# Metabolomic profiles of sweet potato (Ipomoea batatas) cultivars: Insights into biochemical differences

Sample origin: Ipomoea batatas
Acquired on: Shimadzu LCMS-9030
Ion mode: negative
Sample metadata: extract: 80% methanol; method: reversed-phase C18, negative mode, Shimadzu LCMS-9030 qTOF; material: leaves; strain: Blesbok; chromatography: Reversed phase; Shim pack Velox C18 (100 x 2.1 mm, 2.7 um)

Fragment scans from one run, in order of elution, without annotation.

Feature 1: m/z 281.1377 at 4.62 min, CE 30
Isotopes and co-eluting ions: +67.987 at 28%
strong (>30%): 213.1517 195.1378

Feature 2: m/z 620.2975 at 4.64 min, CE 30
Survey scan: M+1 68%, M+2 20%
strong (>30%): 620.2985
medium (5-30%): 203.0834 245.0927 413.2081 206.0814 328.0596 374.1989 164.0713

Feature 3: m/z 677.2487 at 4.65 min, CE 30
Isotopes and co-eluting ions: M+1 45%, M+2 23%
strong (>30%): 500.2051 176.0353 353.0890

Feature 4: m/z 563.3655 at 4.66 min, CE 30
strong (>30%): 161.0241 519.2245
medium (5-30%): 179.0347 477.2138 133.0291
weak (<5%): 135.0448 161.0983 161.1095

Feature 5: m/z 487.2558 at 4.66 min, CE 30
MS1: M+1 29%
strong (>30%): 382.0135

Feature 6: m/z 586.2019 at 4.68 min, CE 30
strong (>30%): 201.0169 202.0207
medium (5-30%): 518.2150

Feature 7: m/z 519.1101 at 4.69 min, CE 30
strong (>30%): 161.0242
medium (5-30%): 179.0344 133.0291 161.1040 135.0451
weak (<5%): 134.0368

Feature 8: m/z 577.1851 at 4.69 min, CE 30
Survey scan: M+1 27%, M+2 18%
strong (>30%): 519.2241 161.0237 179.0353
medium (5-30%): 365.0876 221.0483

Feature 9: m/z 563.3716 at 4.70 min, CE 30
strong (>30%): 161.0240 519.2248
medium (5-30%): 179.0347 477.2130 133.0291 135.0449
weak (<5%): 161.1103

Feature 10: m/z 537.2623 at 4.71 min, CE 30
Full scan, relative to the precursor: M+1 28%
strong (>30%): 375.0706 537.2584 330.1734 164.0714
medium (5-30%): 201.0166 206.0833 328.1935 147.0441 179.0340 310.1774

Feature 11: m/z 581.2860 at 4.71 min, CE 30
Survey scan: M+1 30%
strong (>30%): 581.2872 206.0823 164.0726 374.1953
medium (5-30%): 563.2774 161.0233 307.2925

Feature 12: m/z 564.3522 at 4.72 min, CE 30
strong (>30%): 161.0242 520.2275 162.0275
medium (5-30%): 179.0349 478.2178 135.0451 180.0374
weak (<5%): 133.0289 520.3624 134.0341 136.0485 519.2252 161.0966 161.1092

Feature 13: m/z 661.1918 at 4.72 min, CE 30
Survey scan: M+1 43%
strong (>30%): 519.2247
medium (5-30%): 161.0241 477.2134 617.2661
weak (<5%): 179.0360 520.5381

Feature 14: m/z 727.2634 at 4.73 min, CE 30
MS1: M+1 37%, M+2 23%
strong (>30%): 651.2476 607.2604 285.1237 547.2404
medium (5-30%): 358.1564 591.2253 365.1125 609.0541 652.1299 397.1406 359.7734

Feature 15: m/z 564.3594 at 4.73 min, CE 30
strong (>30%): 161.0241 520.2285 162.0273
medium (5-30%): 179.0347 478.2171 133.0285 180.0387
weak (<5%): 135.0446 134.0339 519.2255 161.0975

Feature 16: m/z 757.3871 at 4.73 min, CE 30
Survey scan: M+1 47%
strong (>30%): 757.3884
medium (5-30%): 551.3034
weak (<5%): 389.2546

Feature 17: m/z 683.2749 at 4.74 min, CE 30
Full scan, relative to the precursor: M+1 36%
strong (>30%): 607.2578 651.2505 285.1246 519.2225
medium (5-30%): 591.2271 565.2484 547.2409 358.1537 547.2286

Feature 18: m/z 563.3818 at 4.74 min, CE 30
strong (>30%): 161.0241 519.2245
medium (5-30%): 179.0348 133.0292 135.0450 477.2137
weak (<5%): 161.1004

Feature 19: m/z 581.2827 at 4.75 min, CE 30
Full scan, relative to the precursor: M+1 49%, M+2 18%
strong (>30%): 581.2861 206.0822 164.0708 563.2731 374.1979

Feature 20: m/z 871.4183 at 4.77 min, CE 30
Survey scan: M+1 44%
strong (>30%): 871.4202 697.3655

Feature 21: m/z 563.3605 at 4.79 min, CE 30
strong (>30%): 161.0240 519.2245
medium (5-30%): 179.0347 133.0291 135.0448 477.2132
weak (<5%): 161.1048 381.0815

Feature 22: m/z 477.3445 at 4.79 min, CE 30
strong (>30%): 161.0240
medium (5-30%): 179.0350 133.0291 135.0457
weak (<5%): 161.0957

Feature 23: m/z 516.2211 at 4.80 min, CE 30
strong (>30%): 191.0565 173.0446 179.0355 354.0913
medium (5-30%): 192.0593 135.0451 180.0384 174.0476 161.0264

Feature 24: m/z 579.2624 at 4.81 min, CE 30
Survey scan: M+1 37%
strong (>30%): 161.0244

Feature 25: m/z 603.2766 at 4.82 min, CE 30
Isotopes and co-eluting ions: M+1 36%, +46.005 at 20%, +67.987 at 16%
strong (>30%): 603.2770 161.0242
medium (5-30%): 374.1979 206.0816 228.0645 164.0719 179.0368 173.0454
weak (<5%): 133.0279

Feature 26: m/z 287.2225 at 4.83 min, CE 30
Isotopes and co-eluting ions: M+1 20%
strong (>30%): 205.9198

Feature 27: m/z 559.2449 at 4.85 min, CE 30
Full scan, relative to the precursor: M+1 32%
strong (>30%): 330.1683 559.2526 161.0246 206.0826

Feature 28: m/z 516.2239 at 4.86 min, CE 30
strong (>30%): 191.0562 173.0458 192.0592 179.0346 180.0373
medium (5-30%): 174.0479 135.0453 353.0852 161.0241 354.0933 389.2544

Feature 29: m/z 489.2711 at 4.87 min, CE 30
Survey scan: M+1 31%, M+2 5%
strong (>30%): 142.6362

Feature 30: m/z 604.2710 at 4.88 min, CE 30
strong (>30%): 604.2796
medium (5-30%): 161.0212

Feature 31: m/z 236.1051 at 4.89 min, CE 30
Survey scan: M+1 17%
strong (>30%): 177.0912

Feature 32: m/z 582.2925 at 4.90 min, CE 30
strong (>30%): 582.2897 564.2778 206.0825 165.0747 164.0714
medium (5-30%): 375.1991

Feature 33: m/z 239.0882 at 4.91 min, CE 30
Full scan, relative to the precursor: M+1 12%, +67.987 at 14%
strong (>30%): 139.0389

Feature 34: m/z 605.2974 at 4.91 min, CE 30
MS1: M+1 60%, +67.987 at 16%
strong (>30%): 605.2968 161.0241
medium (5-30%): 179.0355 375.0685

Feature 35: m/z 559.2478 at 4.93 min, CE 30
strong (>30%): 161.0249 559.2505 330.1700

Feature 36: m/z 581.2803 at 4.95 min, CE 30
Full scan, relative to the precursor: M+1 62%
strong (>30%): 581.2861 206.0819
medium (5-30%): 372.2185 164.0717 147.0453 374.1993 563.2715

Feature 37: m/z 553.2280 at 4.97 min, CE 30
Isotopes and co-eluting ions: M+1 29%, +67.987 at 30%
strong (>30%): 127.0006 391.0424

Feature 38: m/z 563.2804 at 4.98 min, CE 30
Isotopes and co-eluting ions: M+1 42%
strong (>30%): 161.0244 563.2795 519.2208 164.0708
medium (5-30%): 356.1863 179.0337 545.2650 133.0301
weak (<5%): 135.0441

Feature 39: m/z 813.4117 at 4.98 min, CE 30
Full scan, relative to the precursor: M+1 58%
strong (>30%): 813.4153
medium (5-30%): 507.2747
weak (<5%): 624.0443

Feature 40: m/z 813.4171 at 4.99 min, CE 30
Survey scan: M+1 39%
strong (>30%): 813.4161
weak (<5%): 582.9319

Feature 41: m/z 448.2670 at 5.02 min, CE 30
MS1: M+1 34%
strong (>30%): 282.2099

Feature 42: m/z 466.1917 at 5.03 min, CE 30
strong (>30%): 386.2330 164.0699

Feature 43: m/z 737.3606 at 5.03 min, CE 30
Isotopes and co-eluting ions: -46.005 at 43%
strong (>30%): 293.2116 415.1458 397.1369

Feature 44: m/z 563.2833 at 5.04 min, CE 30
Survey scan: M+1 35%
strong (>30%): 161.0246 563.2854
medium (5-30%): 164.0741 519.2253 179.0348 135.0471 206.0794

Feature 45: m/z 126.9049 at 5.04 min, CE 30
strong (>30%): 126.9056

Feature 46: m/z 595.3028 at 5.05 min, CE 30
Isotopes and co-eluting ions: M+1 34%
strong (>30%): 595.3000 206.0816 164.0714

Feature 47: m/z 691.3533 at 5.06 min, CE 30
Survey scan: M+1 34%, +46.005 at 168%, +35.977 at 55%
strong (>30%): 293.2132 502.2836

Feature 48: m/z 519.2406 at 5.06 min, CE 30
strong (>30%): 161.0233

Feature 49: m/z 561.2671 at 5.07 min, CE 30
strong (>30%): 161.0240 561.2720

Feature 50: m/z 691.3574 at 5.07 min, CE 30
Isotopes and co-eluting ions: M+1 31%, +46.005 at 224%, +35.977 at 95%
strong (>30%): 293.2143

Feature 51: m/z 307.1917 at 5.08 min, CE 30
strong (>30%): 135.0444

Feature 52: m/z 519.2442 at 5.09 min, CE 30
strong (>30%): 161.0221

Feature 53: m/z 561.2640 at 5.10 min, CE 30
strong (>30%): 161.0243 561.2657 164.0713
medium (5-30%): 124.4363

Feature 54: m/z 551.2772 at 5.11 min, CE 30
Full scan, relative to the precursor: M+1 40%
strong (>30%): 164.0717 206.0843

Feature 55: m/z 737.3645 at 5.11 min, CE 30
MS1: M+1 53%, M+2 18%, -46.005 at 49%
strong (>30%): 293.2130 415.1453 397.1368

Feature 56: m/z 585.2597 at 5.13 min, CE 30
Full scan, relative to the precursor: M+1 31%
strong (>30%): 585.2611 206.0819 164.0714 356.1907

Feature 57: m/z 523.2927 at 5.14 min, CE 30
strong (>30%): 523.2908 431.2445 161.0222 449.2512

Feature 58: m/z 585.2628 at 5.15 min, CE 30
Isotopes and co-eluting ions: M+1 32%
strong (>30%): 585.2604 164.0717 356.1878 206.0832
medium (5-30%): 567.2501

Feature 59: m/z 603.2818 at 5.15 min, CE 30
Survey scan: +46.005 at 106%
strong (>30%): 161.0239 603.2830

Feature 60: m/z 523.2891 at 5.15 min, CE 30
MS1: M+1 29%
strong (>30%): 161.0240 523.2915 449.2580 431.2482
